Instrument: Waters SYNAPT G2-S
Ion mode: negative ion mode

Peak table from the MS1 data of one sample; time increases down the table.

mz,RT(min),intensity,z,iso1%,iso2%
382.224,8.58,1.3e2,-,-,-
313.199,8.63,2.4e2,-,-,-
162.902,8.63,2.4e2,-,-,-
391.239,8.63,2.1e2,-,-,-
159.076,8.63,1.9e2,-,-,-
223.036,8.63,1.7e2,-,-,-
951.601,8.63,1.6e2,-,-,-
529.277,8.63,1.6e2,-,-,-
287.222,8.63,1.5e2,-,-,-
381.183,8.68,3.5e2,-,-,-
351.176,8.68,2.8e2,-,-,-
817.452,8.68,2.0e2,-,-,-
316.944,8.75,2.4e2,-,-,-
145.060,8.75,2.2e2,-,-,-
283.154,8.75,1.9e2,-,-,-
134.058,8.75,1.9e2,-,-,-
505.329,8.75,1.8e2,-,-,-
267.126,8.75,1.8e2,-,-,-
401.111,8.75,1.8e2,-,-,-
306.918,8.75,1.6e2,-,-,-
138.114,8.75,1.5e2,-,-,-
209.054,8.75,1.5e2,-,-,-
355.242,8.75,1.4e2,-,-,-
211.140,8.81,2.1e2,-,-,-
274.983,8.81,2.1e2,-,-,-
298.128,8.81,1.9e2,-,-,-
425.164,8.81,1.8e2,-,-,-
282.252,8.86,2.0e2,-,-,-
365.228,8.86,2.0e2,-,-,-
84.951,8.86,2.0e2,-,-,-
569.270,8.86,1.8e2,-,-,-
354.196,8.86,1.7e2,-,-,-
440.170,8.86,1.6e2,-,-,-
118.978,8.91,2.9e2,-,-,-
207.075,8.91,2.5e2,-,-,-
503.296,8.91,2.1e2,-,-,-
251.098,8.91,2.0e2,-,-,-
337.232,8.91,1.8e2,-,-,-
214.057,8.91,1.7e2,-,-,-
667.017,8.91,1.7e2,-,-,-
612.559,8.91,1.5e2,-,-,-
249.117,8.96,2.9e2,-,-,-
237.082,8.96,2.1e2,-,-,-
160.983,8.96,1.8e2,-,-,-
240.030,8.96,1.8e2,-,-,-
429.137,8.96,1.7e2,-,-,-
277.181,8.96,1.7e2,-,-,-
425.240,9.01,2.9e2,-,-,-
251.022,9.01,2.0e2,-,-,-
342.198,9.01,2.0e2,-,-,-
1017.574,9.01,2.0e2,-,-,-
835.423,9.01,1.8e2,-,-,-
654.464,9.01,1.5e2,-,-,-
942.569,9.06,3.2e2,-,-,-
253.086,9.06,1.5e2,-,-,-
244.990,9.06,1.2e2,-,-,-
473.287,9.11,3.2e2,-,-,-
310.928,9.11,2.9e2,-,-,-
310.146,9.11,2.9e2,-,-,-
474.264,9.11,2.7e2,-,-,-
354.144,9.11,2.4e2,-,-,-
431.178,9.11,2.3e2,-,-,-
181.059,9.11,2.1e2,-,-,-
243.199,9.11,2.1e2,-,-,-
323.121,9.11,2.0e2,-,-,-
514.297,9.11,1.8e2,-,-,-
208.030,9.11,1.6e2,-,-,-
115.000,9.16,2.6e2,-,-,-
666.014,9.16,2.5e2,-,-,-
155.961,9.16,2.2e2,-,-,-
281.140,9.16,2.2e2,-,-,-
479.353,9.16,2.1e2,-,-,-
383.305,9.16,1.9e2,-,-,-
557.306,9.16,1.7e2,-,-,-
351.182,9.16,1.6e2,-,-,-
410.147,9.24,3.2e2,-,-,-
178.956,9.24,3.0e2,-,-,-
245.087,9.24,2.6e2,-,-,-
395.248,9.24,2.1e2,-,-,-
213.118,9.24,2.0e2,-,-,-
193.095,9.24,2.0e2,-,-,-
138.114,9.24,1.6e2,-,-,-
395.236,9.29,2.4e2,-,-,-
325.158,9.29,2.2e2,-,-,-
263.131,9.29,2.0e2,-,-,-
179.044,9.29,2.0e2,-,-,-
337.161,9.29,2.0e2,-,-,-
640.409,9.29,1.6e2,-,-,-
725.462,9.29,1.3e2,-,-,-
299.092,9.29,1.3e2,-,-,-
295.178,9.34,2.6e2,-,-,-
477.304,9.34,2.5e2,-,-,-
261.038,9.34,2.5e2,-,-,-
263.166,9.34,2.2e2,-,-,-
295.153,9.34,1.9e2,-,-,-
492.328,9.34,1.8e2,-,-,-
341.263,9.34,1.5e2,-,-,-
278.140,9.34,1.5e2,-,-,-
295.173,9.39,3.1e2,-,-,-
653.456,9.39,2.8e2,-,-,-
142.990,9.39,2.7e2,-,-,-
497.310,9.39,2.5e2,-,-,-
311.219,9.39,2.4e2,-,-,-
499.339,9.39,2.3e2,-,-,-
185.089,9.39,2.3e2,-,-,-
411.371,9.39,2.2e2,-,-,-
333.200,9.39,2.1e2,-,-,-
410.152,9.39,2.1e2,-,-,-
167.114,9.39,2.0e2,-,-,-
160.901,9.39,2.0e2,-,-,-
323.212,9.39,1.9e2,-,-,-
239.095,9.39,1.8e2,-,-,-
349.233,9.39,1.8e2,-,-,-
467.261,9.39,1.8e2,-,-,-
377.151,9.39,1.8e2,-,-,-
432.180,9.39,1.6e2,-,-,-
207.046,9.39,1.5e2,-,-,-
262.075,9.44,3.4e2,-,-,-
351.211,9.44,3.1e2,-,-,-
328.179,9.44,2.8e2,-,-,-
239.070,9.44,2.8e2,-,-,-
219.106,9.44,2.7e2,-,-,-
293.137,9.44,2.7e2,-,-,-
323.160,9.44,2.7e2,-,-,-
585.330,9.44,2.6e2,-,-,-
310.924,9.44,2.6e2,-,-,-
159.902,9.44,2.6e2,-,-,-
365.225,9.44,2.5e2,-,-,-
409.299,9.44,2.5e2,-,-,-
378.906,9.44,2.4e2,-,-,-
453.374,9.44,2.4e2,-,-,-
327.249,9.44,2.3e2,-,-,-
467.391,9.44,2.2e2,-,-,-
397.320,9.44,2.2e2,-,-,-
742.484,9.44,2.1e2,-,-,-
380.258,9.44,2.1e2,-,-,-
267.197,9.44,2.0e2,-,-,-
237.115,9.44,1.8e2,-,-,-
377.074,9.44,1.6e2,-,-,-
245.985,9.49,3.3e2,-,-,-
336.222,9.49,2.7e2,-,-,-
337.176,9.49,2.6e2,-,-,-
322.209,9.49,2.4e2,-,-,-
199.104,9.49,2.4e2,-,-,-
223.138,9.49,2.1e2,-,-,-
331.186,9.49,1.5e2,-,-,-
209.087,9.49,1.4e2,-,-,-
227.132,9.54,3.4e2,-,-,-
299.146,9.54,2.8e2,-,-,-
93.046,9.54,2.5e2,-,-,-
210.046,9.54,2.0e2,-,-,-
441.183,9.54,1.9e2,-,-,-
199.102,9.54,1.8e2,-,-,-
395.303,9.59,2.4e2,-,-,-
114.946,9.59,2.2e2,-,-,-
151.049,9.59,2.1e2,-,-,-
162.027,9.59,1.5e2,-,-,-
443.283,9.64,2.8e2,-,-,-
298.153,9.64,2.6e2,-,-,-
407.233,9.64,1.4e2,-,-,-
286.143,9.72,2.4e2,-,-,-
160.984,9.72,2.2e2,-,-,-
287.185,9.72,1.9e2,-,-,-
229.954,9.72,1.7e2,-,-,-
196.988,9.72,1.6e2,-,-,-
153.983,9.72,1.5e2,-,-,-
169.095,9.72,1.5e2,-,-,-
337.230,9.77,2.4e2,-,-,-
348.945,9.77,2.3e2,-,-,-
835.417,9.77,1.8e2,-,-,-
212.982,9.77,1.3e2,-,-,-
323.181,9.82,2.9e2,-,-,-
294.133,9.82,2.4e2,-,-,-
253.082,9.82,2.4e2,-,-,-
231.934,9.82,2.4e2,-,-,-
129.986,9.82,2.1e2,-,-,-
367.147,9.82,2.0e2,-,-,-
792.439,9.82,1.8e2,-,-,-
170.953,9.82,1.7e2,-,-,-
229.147,9.82,1.6e2,-,-,-
409.172,9.82,1.4e2,-,-,-
250.147,9.87,3.1e2,-,-,-
461.137,9.87,2.8e2,-,-,-
274.981,9.87,1.7e2,-,-,-
287.220,9.87,1.7e2,-,-,-
378.145,9.87,1.5e2,-,-,-
157.910,9.87,1.4e2,-,-,-
571.463,9.92,2.8e2,-,-,-
337.178,9.92,2.0e2,-,-,-
181.015,9.92,2.0e2,-,-,-
299.183,9.92,1.8e2,-,-,-
244.987,9.92,1.7e2,-,-,-
517.362,9.97,2.7e2,-,-,-
295.185,9.97,2.1e2,-,-,-
258.047,9.97,2.0e2,-,-,-
200.864,9.97,1.7e2,-,-,-
683.377,9.97,1.6e2,-,-,-
223.103,9.97,1.6e2,-,-,-
287.147,9.97,1.6e2,-,-,-
100.938,10.02,3.4e2,-,-,-
